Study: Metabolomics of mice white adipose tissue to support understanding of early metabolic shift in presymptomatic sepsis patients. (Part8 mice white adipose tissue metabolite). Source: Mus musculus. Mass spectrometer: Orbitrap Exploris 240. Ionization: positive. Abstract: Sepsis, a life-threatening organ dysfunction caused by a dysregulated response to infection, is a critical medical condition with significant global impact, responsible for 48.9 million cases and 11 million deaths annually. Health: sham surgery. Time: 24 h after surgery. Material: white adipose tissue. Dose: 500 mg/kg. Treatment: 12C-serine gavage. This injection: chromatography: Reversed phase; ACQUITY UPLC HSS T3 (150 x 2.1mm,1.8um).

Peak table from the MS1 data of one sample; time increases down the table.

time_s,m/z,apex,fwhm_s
509,197.081,3.0e5,3
509,253.215,2.0e5,9
509,189.978,9.5e4,22
510,240.232,3.8e5,3
510,251.164,7.9e4,7
510,446.801,7.2e4,8
510,215.126,6.2e4,7
510,186.185,4.5e5,3
510,293.174,1.5e5,10
510,285.206,8.7e4,15
510,168.102,5.6e4,5
511,263.222,4.9e5,4
511,146.081,1.1e5,45
511,175.112,1.1e5,3
511,316.321,9.0e4,4
512,294.206,4.2e5,4
512,320.243,3.8e5,7
512,239.149,3.1e5,125
512,315.135,3.1e5,4
512,215.164,1.3e5,6
512,228.232,1.2e5,40
512,103.075,1.1e5,11
512,335.219,1.1e5,3
512,163.075,8.7e4,6
512,84.044,8.3e4,5
512,399.235,8.2e4,18
512,148.097,6.1e4,8
512,152.969,6.1e4,5
512,230.211,4.2e5,5
512,367.246,1.7e5,4
512,327.253,1.5e5,4
512,313.237,1.5e5,7
512,309.242,1.1e5,8
512,384.295,8.6e4,3
512,223.064,7.9e4,6
512,85.101,7.4e4,13
512,131.070,7.0e4,7
512,121.954,6.1e4,7
513,485.811,1.7e5,53
513,395.363,1.1e5,3
513,88.022,6.9e4,6
513,150.027,6.3e4,11
514,382.296,1.8e5,4
514,281.173,1.1e5,8
514,144.066,8.4e4,14
514,427.267,7.9e4,20
514,581.356,1.2e5,5
514,603.369,1.2e5,3
514,298.207,9.8e4,18
514,372.893,9.6e4,22
514,219.195,9.4e4,3
514,528.768,5.3e4,4
515,559.845,9.0e4,3
515,515.317,8.3e4,3
515,297.279,5.6e4,6
516,194.116,2.1e5,58
516,414.228,1.0e5,3
516,537.330,1.0e5,3
516,144.983,8.8e4,11
516,288.253,8.2e4,5
516,193.122,6.2e4,5
516,661.312,8.0e4,11
516,136.990,7.1e4,7
517,167.091,2.1e5,60
517,241.216,2.0e5,16
517,258.214,7.8e4,12
517,143.107,7.6e4,5
517,89.085,6.7e4,5
517,269.174,5.6e4,3
518,279.195,1.6e5,4
518,285.298,7.6e4,10
518,392.288,7.5e4,22
518,704.009,1.1e5,20
518,280.162,1.1e5,24
518,517.778,7.9e4,14
518,246.862,7.3e4,16
519,247.167,1.6e5,5
519,176.972,1.2e5,53
519,332.331,1.1e5,3
519,287.149,6.8e4,7
519,174.962,6.6e4,7
519,446.801,6.3e4,5
520,353.266,3.0e5,59
520,255.123,1.5e5,4
520,337.246,1.4e5,5
520,233.190,1.3e5,7
520,133.049,1.0e5,3
520,350.947,9.2e4,12
520,98.079,7.2e4,9
520,197.117,5.9e4,7
520,87.044,5.9e5,4
520,101.060,3.4e5,5
520,316.321,1.8e5,3
520,437.194,1.4e5,3
520,281.138,1.2e5,4
520,323.222,1.2e5,3
520,415.211,1.1e5,13
520,195.101,6.6e4,6
520,172.170,6.5e4,14
520,207.159,5.9e4,3
